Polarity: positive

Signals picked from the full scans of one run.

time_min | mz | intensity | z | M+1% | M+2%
1.44 | 154.967 | 4.5e1 | - | - | -
1.44 | 223.066 | 3.5e1 | - | - | -
1.45 | 340.079 | 1.2e2 | 1 | 17 | -
1.45 | 147.936 | 4.1e1 | - | - | -
1.45 | 142.993 | 3.3e1 | - | - | -
1.45 | 330.118 | 4.8e1 | - | - | -
1.46 | 114.961 | 3.5e1 | - | - | -
1.47 | 664.111 | 1.0e2 | - | - | -
1.47 | 294.958 | 4.8e1 | - | - | -
1.47 | 428.029 | 4.5e1 | - | - | -
1.47 | 201.957 | 3.7e1 | - | - | -
1.48 | 745.134 | 5.9e1 | - | - | -
1.48 | 123.055 | 5.4e1 | - | - | -
1.49 | 437.972 | 1.1e2 | - | - | -
1.49 | 441.989 | 3.7e1 | - | - | -
1.49 | 157.012 | 3.6e1 | - | - | -
1.50 | 438.976 | 8.4e1 | - | - | -
1.50 | 442.974 | 8.3e1 | - | - | -
1.50 | 287.975 | 7.3e1 | - | - | -
1.50 | 422.973 | 3.3e1 | - | - | -
1.51 | 230.984 | 3.9e1 | - | - | -
1.51 | 111.008 | 3.8e1 | - | - | -
1.51 | 147.930 | 3.4e1 | - | - | -
1.51 | 129.019 | 1.1e2 | - | - | -
1.51 | 139.002 | 7.5e1 | - | - | -
1.52 | 361.953 | 1.0e2 | - | - | -
1.52 | 689.991 | 6.3e1 | - | - | -
1.52 | 469.970 | 3.3e1 | - | - | -
1.53 | 489.982 | 5.1e1 | - | - | -
1.53 | 149.933 | 4.3e1 | - | - | -
1.54 | 668.025 | 5.7e1 | - | - | -
1.54 | 490.973 | 4.8e1 | - | - | -
1.54 | 148.063 | 3.9e1 | - | - | -
1.54 | 277.029 | 3.4e1 | - | - | -
1.55 | 496.972 | 9.4e1 | - | - | -
1.55 | 467.964 | 7.7e1 | - | - | -
1.55 | 465.968 | 6.8e1 | - | - | -
1.55 | 438.048 | 6.7e1 | - | - | -
1.55 | 464.972 | 5.8e1 | - | - | -
1.55 | 684.991 | 5.4e1 | - | - | -
1.55 | 445.984 | 4.9e1 | - | - | -
1.55 | 486.975 | 4.8e1 | - | - | -
1.55 | 275.997 | 3.8e1 | - | - | -
1.55 | 145.048 | 3.6e1 | - | - | -
1.55 | 1058.903 | 3.5e1 | - | - | -
1.56 | 197.049 | 1.2e2 | - | - | -
1.56 | 639.029 | 1.0e2 | - | - | -
1.56 | 128.053 | 8.1e1 | - | - | -
1.56 | 292.990 | 7.9e1 | - | - | -
1.56 | 637.030 | 7.2e1 | - | - | -
1.56 | 398.051 | 6.8e1 | - | - | -
1.56 | 416.011 | 6.7e1 | - | - | -
1.56 | 325.080 | 6.5e1 | - | - | -
1.56 | 641.030 | 5.6e1 | - | - | -
1.56 | 463.978 | 5.3e1 | - | - | -
1.56 | 795.141 | 4.5e1 | - | - | -
1.56 | 913.051 | 3.6e1 | - | - | -
1.56 | 690.996 | 3.5e1 | 1 | 70 | -
1.56 | 130.042 | 1.2e2 | - | - | -
1.56 | 380.079 | 9.4e1 | - | - | -
1.56 | 443.991 | 9.3e1 | - | - | -
1.56 | 132.048 | 9.2e1 | - | - | -
1.56 | 935.020 | 9.0e1 | 1 | 39 | 33
1.56 | 971.964 | 6.4e1 | - | - | -
1.56 | 532.973 | 6.0e1 | - | - | -
1.56 | 641.018 | 6.0e1 | - | - | -
1.56 | 853.056 | 5.0e1 | 1 | 40 | -
1.57 | 969.977 | 9.8e1 | - | - | -
1.57 | 851.068 | 8.8e1 | - | - | -
1.57 | 948.047 | 8.5e1 | 1 | 39 | 77
1.57 | 972.975 | 8.2e1 | 1 | 40 | 36
1.57 | 966.975 | 6.4e1 | - | - | -
1.57 | 253.961 | 6.0e1 | - | - | -
1.57 | 732.056 | 5.3e1 | - | - | -
1.57 | 447.003 | 4.4e1 | - | - | -
1.57 | 951.010 | 4.4e1 | - | - | -
1.57 | 215.017 | 4.1e1 | - | - | -
1.57 | 147.070 | 3.9e1 | - | - | -
1.57 | 148.059 | 3.7e1 | - | - | -
1.57 | 1425.980 | 3.3e1 | - | - | -
1.58 | 414.016 | 1.3e2 | - | - | -
1.58 | 251.965 | 9.2e1 | - | - | -
1.58 | 177.055 | 4.1e1 | - | - | -
1.58 | 656.036 | 4.0e1 | - | - | -
1.59 | 294.977 | 5.2e1 | - | - | -
1.59 | 955.000 | 5.1e1 | - | - | -
1.59 | 261.055 | 3.5e1 | - | - | -
1.60 | 497.968 | 1.1e2 | - | - | -
1.60 | 178.035 | 8.4e1 | - | - | -
1.60 | 230.984 | 4.1e1 | - | - | -
1.61 | 177.052 | 4.4e1 | - | - | -
1.62 | 297.082 | 7.0e1 | - | - | -
1.62 | 147.936 | 5.6e1 | - | - | -
1.62 | 456.844 | 4.6e1 | 1 | 47 | -
1.62 | 130.050 | 7.3e1 | - | - | -
1.64 | 231.974 | 5.8e1 | - | - | -
1.64 | 450.848 | 5.6e1 | - | - | -
1.64 | 449.848 | 3.8e1 | - | - | -
1.65 | 454.844 | 5.3e1 | - | - | -
1.65 | 289.982 | 5.0e1 | - | - | -
1.66 | 252.973 | 7.6e1 | - | - | -
1.66 | 224.970 | 5.9e1 | - | - | -
1.66 | 453.845 | 5.4e1 | - | - | -
1.66 | 452.840 | 5.2e1 | - | - | -
1.66 | 182.961 | 4.9e1 | - | - | -
1.66 | 455.847 | 4.4e1 | - | - | -
1.66 | 117.019 | 3.6e1 | - | - | -
1.67 | 169.975 | 7.1e1 | - | - | -
1.67 | 231.977 | 5.6e1 | - | - | -
1.68 | 281.051 | 5.0e1 | - | - | -
1.69 | 154.968 | 4.2e1 | - | - | -
1.69 | 223.064 | 3.8e1 | - | - | -
1.70 | 185.971 | 5.7e1 | - | - | -
1.74 | 182.964 | 5.1e1 | - | - | -
1.75 | 270.098 | 6.8e1 | - | - | -
1.75 | 341.034 | 3.8e1 | - | - | -
1.76 | 184.985 | 1.2e2 | - | - | -
1.76 | 277.065 | 6.5e1 | - | - | -
1.76 | 177.054 | 3.9e1 | - | - | -
1.78 | 149.024 | 3.5e1 | - | - | -
1.78 | 380.839 | 3.5e1 | - | - | -
1.78 | 140.956 | 3.5e1 | - | - | -
1.79 | 147.936 | 4.8e1 | - | - | -
1.80 | 218.963 | 3.3e1 | - | - | -
1.81 | 173.987 | 3.4e1 | - | - | -
1.82 | 312.129 | 8.9e1 | - | - | -
1.82 | 182.966 | 5.3e1 | - | - | -
1.82 | 189.958 | 3.3e1 | - | - | -
1.83 | 217.964 | 1.2e2 | - | - | -
1.83 | 128.952 | 4.8e1 | - | - | -
1.84 | 101.023 | 1.0e2 | - | - | -
1.84 | 165.055 | 8.9e1 | - | - | -
1.84 | 307.076 | 8.2e1 | - | - | -
1.84 | 136.075 | 5.7e1 | - | - | -
1.84 | 482.104 | 5.3e1 | - | - | -
1.84 | 281.051 | 3.9e1 | - | - | -
1.84 | 171.990 | 8.8e1 | - | - | -
1.84 | 241.156 | 5.6e1 | - | - | -
1.85 | 289.972 | 6.0e1 | - | - | -
1.86 | 166.073 | 5.7e1 | - | - | -
1.86 | 328.124 | 3.9e1 | - | - | -
1.90 | 128.951 | 5.6e1 | - | - | -
1.90 | 138.979 | 3.7e1 | - | - | -
1.91 | 114.960 | 4.6e1 | - | - | -
1.92 | 140.953 | 4.4e1 | - | - | -
1.95 | 425.023 | 7.3e1 | - | - | -
1.95 | 372.115 | 7.3e1 | - | - | -
1.95 | 192.050 | 5.0e1 | - | - | -
1.95 | 428.034 | 3.5e1 | - | - | -
1.95 | 281.054 | 3.3e1 | - | - | -
1.96 | 507.987 | 1.4e2 | 1 | 28 | -
1.96 | 160.078 | 6.3e1 | - | - | -
1.96 | 383.840 | 3.7e1 | - | - | -
1.98 | 382.842 | 4.2e1 | - | - | -
1.99 | 147.937 | 5.4e1 | - | - | -
1.99 | 138.976 | 3.6e1 | - | - | -
2.01 | 154.967 | 5.7e1 | - | - | -
2.03 | 117.961 | 7.6e1 | - | - | -
2.03 | 140.035 | 7.2e1 | - | - | -
2.03 | 130.967 | 5.8e1 | - | - | -
2.03 | 138.980 | 4.1e1 | - | - | -
2.03 | 382.837 | 3.7e1 | - | - | -
2.05 | 149.933 | 4.8e1 | - | - | -
2.06 | 232.981 | 4.5e1 | - | - | -
2.06 | 138.977 | 4.8e1 | - | - | -
2.07 | 147.933 | 5.1e1 | - | - | -
2.08 | 139.989 | 4.9e1 | - | - | -
2.08 | 182.961 | 4.2e1 | - | - | -
2.10 | 229.151 | 4.2e1 | - | - | -
2.11 | 262.965 | 3.7e1 | - | - | -
2.11 | 342.141 | 1.4e2 | 1 | 19 | -
2.14 | 240.927 | 1.2e2 | - | - | -
2.14 | 342.921 | 1.1e2 | - | - | -
2.14 | 258.935 | 8.5e1 | - | - | -
2.14 | 169.966 | 8.3e1 | - | - | -
2.14 | 388.927 | 6.1e1 | - | - | -
2.14 | 277.956 | 4.9e1 | - | - | -
2.14 | 170.966 | 3.4e1 | - | - | -
2.15 | 383.931 | 1.2e2 | - | - | -
2.15 | 241.463 | 9.9e1 | 1 | 27 | -
2.15 | 238.961 | 9.2e1 | - | - | -
2.15 | 479.931 | 8.1e1 | - | - | -
2.15 | 524.952 | 7.7e1 | - | - | -
2.15 | 294.938 | 7.6e1 | - | - | -
2.15 | 310.962 | 7.6e1 | - | - | -
2.15 | 507.965 | 6.5e1 | - | - | -
2.15 | 508.974 | 5.0e1 | - | - | -
2.15 | 290.924 | 4.8e1 | - | - | -
2.15 | 517.911 | 4.6e1 | - | - | -
2.15 | 199.929 | 4.4e1 | - | - | -
2.15 | 428.899 | 3.6e1 | - | - | -
2.15 | 212.932 | 3.5e1 | - | - | -
2.15 | 284.898 | 3.3e1 | - | - | -
2.16 | 215.463 | 1.3e2 | - | - | -
2.16 | 231.478 | 1.1e2 | - | - | -
2.16 | 472.931 | 1.0e2 | - | - | -
2.16 | 247.927 | 9.5e1 | - | - | -
2.16 | 399.924 | 9.1e1 | - | - | -
2.16 | 331.928 | 8.8e1 | - | - | -
2.16 | 379.932 | 8.3e1 | - | - | -
2.16 | 197.929 | 7.9e1 | - | - | -
2.16 | 301.976 | 7.6e1 | - | - | -
2.16 | 289.018 | 7.2e1 | - | - | -
2.16 | 142.197 | 5.7e1 | - | - | -
2.16 | 481.931 | 5.6e1 | - | - | -
2.16 | 285.903 | 5.3e1 | - | - | -
2.16 | 283.011 | 5.2e1 | - | - | -
2.16 | 235.005 | 4.9e1 | - | - | -
2.16 | 525.937 | 4.5e1 | - | - | -
2.16 | 168.967 | 4.3e1 | - | - | -
2.16 | 517.902 | 4.2e1 | - | - | -
2.16 | 380.938 | 3.8e1 | - | - | -
2.16 | 389.946 | 3.3e1 | - | - | -
2.16 | 335.923 | 1.1e2 | - | - | -
2.16 | 376.901 | 8.8e1 | - | - | -
2.16 | 223.489 | 6.7e1 | - | - | -
2.16 | 427.928 | 5.9e1 | - | - | -
2.16 | 282.937 | 5.1e1 | - | - | -
2.16 | 450.043 | 5.1e1 | - | - | -
2.16 | 423.937 | 4.7e1 | - | - | -
2.16 | 170.964 | 4.6e1 | - | - | -
2.16 | 511.012 | 4.4e1 | - | - | -
2.16 | 353.932 | 4.3e1 | - | - | -
2.16 | 408.890 | 4.1e1 | - | - | -
2.16 | 281.896 | 3.4e1 | - | - | -
2.17 | 403.918 | 9.5e1 | - | - | -
2.17 | 350.986 | 7.0e1 | - | - | -
2.18 | 323.045 | 5.3e1 | - | - | -
2.19 | 145.956 | 1.3e2 | - | - | -
2.19 | 321.048 | 1.1e2 | - | - | -
2.20 | 254.161 | 1.1e2 | - | - | -
2.23 | 281.051 | 3.5e1 | - | - | -
2.24 | 103.059 | 5.3e1 | - | - | -
2.25 | 182.963 | 5.8e1 | - | - | -
2.26 | 149.026 | 3.4e1 | - | - | -
2.27 | 286.141 | 6.1e1 | - | - | -
2.28 | 130.969 | 4.9e1 | - | - | -
2.28 | 114.962 | 4.3e1 | - | - | -
2.29 | 149.022 | 3.3e1 | - | - | -
2.30 | 147.932 | 4.1e1 | - | - | -
2.33 | 186.961 | 1.2e2 | - | - | -
2.33 | 117.961 | 9.0e1 | - | - | -
2.33 | 138.979 | 5.8e1 | - | - | -
2.33 | 297.082 | 4.9e1 | - | - | -
2.33 | 209.044 | 7.6e1 | - | - | -
2.33 | 180.067 | 4.5e1 | - | - | -
2.33 | 224.075 | 3.8e1 | - | - | -
2.34 | 180.061 | 3.8e1 | - | - | -
2.35 | 210.074 | 9.9e1 | - | - | -
2.35 | 305.118 | 9.3e1 | - | - | -
2.36 | 339.056 | 4.1e1 | - | - | -
2.37 | 383.844 | 3.3e1 | - | - | -
2.38 | 114.958 | 4.2e1 | - | - | -
2.38 | 184.985 | 1.2e2 | - | - | -
2.38 | 355.045 | 3.7e1 | - | - | -
2.38 | 130.966 | 3.6e1 | - | - | -
2.39 | 186.964 | 1.3e2 | - | - | -
2.39 | 147.932 | 5.6e1 | - | - | -
2.39 | 291.082 | 5.4e1 | - | - | -
2.40 | 275.109 | 7.4e1 | - | - | -
2.40 | 306.038 | 6.8e1 | 1 | 34 | -
2.40 | 182.964 | 5.3e1 | - | - | -
2.45 | 370.102 | 3.3e1 | - | - | -
2.46 | 141.959 | 1.4e2 | - | - | -
2.46 | 114.963 | 4.7e1 | - | - | -
2.47 | 395.196 | 3.3e1 | - | - | -
2.49 | 167.090 | 9.8e1 | - | - | -
2.49 | 196.061 | 7.8e1 | - | - | -
2.49 | 242.059 | 5.0e1 | - | - | -
2.49 | 394.196 | 4.6e1 | - | - | -
2.49 | 236.133 | 3.5e1 | - | - | -
2.50 | 100.076 | 3.2e1 | - | - | -
2.52 | 382.838 | 3.8e1 | - | - | -
2.53 | 142.993 | 7.9e1 | - | - | -
2.53 | 463.962 | 4.8e1 | - | - | -
2.55 | 139.989 | 5.2e1 | - | - | -
2.55 | 182.963 | 4.6e1 | - | - | -
2.57 | 101.966 | 5.3e1 | - | - | -
2.57 | 117.101 | 4.5e1 | - | - | -
2.57 | 158.080 | 3.5e1 | - | - | -
2.58 | 297.083 | 3.9e1 | - | - | -
2.58 | 358.093 | 3.8e1 | - | - | -
2.59 | 256.044 | 1.0e2 | - | - | -
2.59 | 178.090 | 3.3e1 | - | - | -
2.61 | 382.844 | 3.7e1 | - | - | -
2.64 | 186.967 | 1.0e2 | - | - | -
2.64 | 130.969 | 5.0e1 | - | - | -
2.64 | 149.024 | 3.7e1 | - | - | -
2.65 | 177.053 | 4.4e1 | - | - | -
2.66 | 433.128 | 7.0e1 | - | - | -
2.66 | 140.993 | 5.6e1 | - | - | -
2.66 | 137.965 | 4.6e1 | - | - | -
2.68 | 177.055 | 4.6e1 | - | - | -
2.70 | 145.956 | 8.2e1 | - | - | -
2.70 | 154.967 | 6.4e1 | - | - | -
2.70 | 125.964 | 4.8e1 | - | - | -
2.70 | 281.053 | 3.4e1 | - | - | -
2.71 | 140.953 | 6.0e1 | - | - | -
2.71 | 139.987 | 4.8e1 | - | - | -
2.71 | 186.983 | 4.3e1 | - | - | -
2.71 | 297.084 | 4.0e1 | - | - | -
2.73 | 138.980 | 5.5e1 | - | - | -
2.73 | 385.843 | 3.5e1 | - | - | -
2.75 | 186.957 | 8.7e1 | - | - | -
2.75 | 380.841 | 3.9e1 | - | - | -
2.76 | 140.995 | 6.0e1 | - | - | -
2.76 | 101.508 | 3.7e1 | - | - | -
2.77 | 182.960 | 3.5e1 | - | - | -
2.77 | 142.991 | 3.4e1 | - | - | -
2.78 | 138.976 | 4.9e1 | - | - | -
2.78 | 296.008 | 4.4e1 | - | - | -
2.79 | 294.011 | 7.8e1 | - | - | -
2.79 | 537.019 | 6.9e1 | - | - | -
2.80 | 456.063 | 6.1e1 | - | - | -
2.80 | 540.018 | 4.2e1 | - | - | -
2.80 | 367.123 | 4.1e1 | - | - | -
2.80 | 240.085 | 4.0e1 | - | - | -
2.80 | 170.098 | 3.5e1 | - | - | -
2.83 | 186.966 | 9.4e1 | - | - | -
2.83 | 384.841 | 3.7e1 | - | - | -
2.84 | 346.065 | 4.7e1 | - | - | -
2.85 | 135.102 | 1.2e2 | - | - | -
2.85 | 314.180 | 1.0e2 | - | - | -
2.85 | 351.074 | 9.1e1 | - | - | -
2.86 | 191.020 | 8.4e1 | - | - | -
2.88 | 138.981 | 5.9e1 | - | - | -
2.89 | 130.064 | 4.2e1 | - | - | -
2.89 | 182.962 | 3.9e1 | - | - | -
2.90 | 157.975 | 6.3e1 | - | - | -
2.91 | 113.965 | 1.1e2 | - | - | -
2.91 | 289.992 | 1.1e2 | - | - | -
2.91 | 284.993 | 8.7e1 | - | - | -
2.91 | 248.969 | 6.8e1 | - | - | -
2.91 | 350.984 | 4.8e1 | - | - | -
2.92 | 213.037 | 7.3e1 | - | - | -
2.92 | 322.028 | 4.1e1 | - | - | -
2.93 | 159.971 | 3.7e1 | - | - | -
2.93 | 177.057 | 4.4e1 | - | - | -
2.94 | 130.967 | 5.4e1 | - | - | -
2.95 | 154.968 | 6.8e1 | - | - | -
2.95 | 149.933 | 6.4e1 | - | - | -
2.95 | 111.017 | 4.2e1 | - | - | -
2.95 | 100.012 | 4.2e1 | - | - | -
2.96 | 147.934 | 5.0e1 | - | - | -
2.97 | 141.960 | 1.1e2 | - | - | -
2.97 | 139.987 | 3.8e1 | - | - | -
2.97 | 114.962 | 3.8e1 | - | - | -
2.98 | 142.993 | 3.3e1 | - | - | -
2.99 | 128.952 | 6.4e1 | - | - | -
2.99 | 182.965 | 4.3e1 | - | - | -
2.99 | 125.966 | 3.7e1 | - | - | -
2.99 | 137.965 | 3.3e1 | - | - | -
3.00 | 149.936 | 4.2e1 | - | - | -
3.03 | 690.014 | 3.9e1 | - | - | -
3.03 | 316.947 | 3.6e1 | - | - | -
3.03 | 313.930 | 3.5e1 | - | - | -
3.04 | 769.967 | 9.2e1 | - | - | -
3.04 | 451.972 | 6.2e1 | - | - | -
3.04 | 916.058 | 5.9e1 | - | - | -
3.04 | 178.034 | 3.7e1 | - | - | -
3.04 | 1095.059 | 3.6e1 | - | - | -
3.04 | 474.973 | 1.3e2 | - | - | -
3.04 | 899.030 | 1.0e2 | 1 | 29 | 80
3.04 | 577.068 | 9.8e1 | - | - | -
3.04 | 398.022 | 8.6e1 | - | - | -
3.04 | 771.970 | 6.4e1 | 1 | 26 | 32
3.04 | 448.977 | 5.2e1 | - | - | -
3.04 | 447.987 | 4.8e1 | - | - | -
3.04 | 415.019 | 4.6e1 | - | - | -
3.04 | 638.037 | 4.6e1 | - | - | -
3.04 | 412.009 | 4.1e1 | - | - | -
3.04 | 1376.005 | 3.8e1 | - | - | -
3.04 | 460.010 | 3.8e1 | - | - | -
3.04 | 149.025 | 3.5e1 | - | - | -
3.04 | 1242.136 | 3.3e1 | - | - | -
3.05 | 396.022 | 8.0e1 | - | - | -
3.05 | 449.979 | 6.8e1 | - | - | -
3.05 | 579.064 | 5.5e1 | - | - | -
3.05 | 516.982 | 5.4e1 | - | - | -
3.05 | 819.078 | 5.4e1 | - | - | -
3.05 | 511.954 | 5.3e1 | - | - | -
3.05 | 445.996 | 5.3e1 | - | - | -
3.05 | 764.151 | 5.3e1 | - | - | -
3.05 | 470.975 | 5.3e1 | - | - | -
3.05 | 177.054 | 4.7e1 | - | - | -
3.05 | 453.970 | 4.5e1 | - | - | -
3.05 | 422.059 | 3.7e1 | - | - | -
3.05 | 654.026 | 3.6e1 | - | - | -
3.06 | 509.955 | 7.0e1 | - | - | -
3.06 | 196.047 | 7.0e1 | - | - | -
3.06 | 250.145 | 5.0e1 | - | - | -
3.06 | 330.213 | 4.5e1 | - | - | -
3.06 | 450.975 | 3.6e1 | - | - | -
3.07 | 800.127 | 1.2e2 | - | - | -
3.07 | 146.063 | 4.5e1 | - | - | -
3.07 | 400.021 | 4.2e1 | - | - | -
3.08 | 806.115 | 5.5e1 | - | - | -
3.09 | 381.066 | 8.1e1 | - | - | -
3.09 | 347.131 | 7.3e1 | - | - | -
3.09 | 363.104 | 5.2e1 | - | - | -
